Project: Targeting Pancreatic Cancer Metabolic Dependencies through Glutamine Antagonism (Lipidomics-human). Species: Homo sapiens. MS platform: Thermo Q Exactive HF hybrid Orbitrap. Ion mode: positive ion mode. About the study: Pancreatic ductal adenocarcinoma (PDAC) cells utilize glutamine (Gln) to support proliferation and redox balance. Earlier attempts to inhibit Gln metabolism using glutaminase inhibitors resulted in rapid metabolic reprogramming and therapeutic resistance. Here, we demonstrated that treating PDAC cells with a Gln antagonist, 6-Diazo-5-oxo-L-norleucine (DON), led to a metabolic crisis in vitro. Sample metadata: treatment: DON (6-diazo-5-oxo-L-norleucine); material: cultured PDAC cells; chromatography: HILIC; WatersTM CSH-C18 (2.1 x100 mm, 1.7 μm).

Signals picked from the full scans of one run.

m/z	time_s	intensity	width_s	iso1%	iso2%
190.0499	403	2.9e4	14	-	-
454.1183	403	2.8e4	10	-	-
285.0519	403	2.7e4	9	-	-
130.9668	403	2.4e4	14	-	-
77.7515	405	1.6e5	5	-	-
193.0948	405	1.4e5	37	-	-
148.0393	405	9.0e4	17	-	-
136.0757	405	7.8e4	17	-	-
170.0924	405	7.3e4	54	-	-
77.7284	405	5.9e4	12	-	-
289.0791	405	5.0e4	17	-	-
261.1206	405	4.8e4	31	-	-
267.0584	405	4.7e4	18	-	-
215.0937	405	3.9e4	14	-	-
164.0670	405	3.2e4	64	-	-
760.5839	406	1.3e5	21	52	-
77.7506	406	1.1e5	7	-	-
172.1160	406	1.1e5	52	-	-
77.7173	406	7.8e4	11	-	-
330.0592	406	4.4e4	15	-	-
718.5731	406	4.3e4	21	-	-
445.1639	406	4.2e4	37	-	-
188.0318	406	4.1e4	12	-	-
240.1076	406	2.6e4	10	-	-
758.5676	407	7.4e4	22	-	-
786.5990	407	7.0e4	25	42	-
121.4880	407	6.1e4	13	-	-
182.0810	407	5.4e4	11	-	-
77.7744	407	5.2e4	16	-	-
125.9538	407	4.9e4	85	-	-
329.0044	407	3.8e4	32	-	-
706.5362	407	3.5e4	26	-	-
77.7601	407	3.2e4	24	-	-
77.0382	407	2.8e4	14	-	-
395.0751	407	2.8e4	18	-	-
209.0683	407	2.8e4	11	-	-
252.1438	407	2.7e4	11	-	-
176.1566	409	2.1e5	12	-	-
77.7296	409	2.1e5	7	-	-
129.1319	409	1.8e5	16	-	-
245.0595	409	1.5e5	26	-	-
119.0734	409	1.5e5	8	-	-
103.0733	409	1.4e5	11	-	-
105.0703	409	1.4e5	16	-	-
212.1518	409	1.4e5	7	-	-
207.1129	409	1.2e5	17	-	-
165.5791	409	1.2e5	8	-	-
166.5953	409	1.0e5	13	-	-
121.5126	409	1.0e5	8	-	-
77.7541	409	6.2e4	12	-	-
121.4280	409	5.4e4	11	-	-
544.2179	409	5.3e4	13	-	-
118.0881	409	5.0e4	20	-	-
121.5043	409	4.5e4	9	-	-
77.7073	409	4.4e4	19	-	-
77.7227	409	4.2e4	13	-	-
121.4743	409	4.0e4	15	-	-
77.6952	409	3.8e4	13	-	-
77.7583	409	3.7e4	22	-	-
77.7687	409	3.2e4	11	-	-
128.1076	409	3.1e4	12	-	-
226.0239	409	2.9e4	28	-	-
121.4703	410	1.7e5	7	-	-
121.1080	410	1.6e5	11	-	-
77.7183	410	1.4e5	10	-	-
77.7640	410	1.2e5	6	-	-
276.1435	410	1.2e5	19	-	-
178.0862	410	9.4e4	36	-	-
123.0405	410	8.5e4	107	-	-
485.7037	410	7.2e4	17	-	-
393.0775	410	7.1e4	13	-	-
121.4034	410	6.9e4	17	-	-
92.0581	410	6.8e4	13	-	-
79.0547	410	6.1e4	5	-	-
746.6033	410	5.6e4	12	-	-
77.7456	410	4.7e4	9	-	-
77.7352	410	4.0e4	13	-	-
410.1376	410	3.6e4	17	-	-
77.7408	410	3.6e4	19	-	-
93.4713	410	3.5e4	17	-	-
407.1375	410	3.1e4	19	-	-
105.2220	410	3.1e4	13	-	-
369.1113	412	1.9e5	17	26	-
158.0899	412	1.8e5	14	-	-
77.7634	412	1.4e5	4	-	-
121.5139	412	1.4e5	13	-	-
198.0952	412	1.1e5	18	-	-
148.0757	412	1.0e5	16	-	-
391.0931	412	9.7e4	22	-	-
165.6186	412	9.3e4	13	-	-
121.4261	412	9.1e4	14	-	-
732.5524	412	8.7e4	26	66	-
244.0632	412	7.7e4	20	-	-
120.3696	412	7.0e4	8	-	-
104.0622	412	6.8e4	8	-	-
226.1798	412	6.4e4	26	-	-
486.0623	412	6.3e4	18	-	-
121.4675	412	5.9e4	16	-	-
348.0014	412	5.6e4	20	-	-
174.1066	412	5.5e4	12	-	-
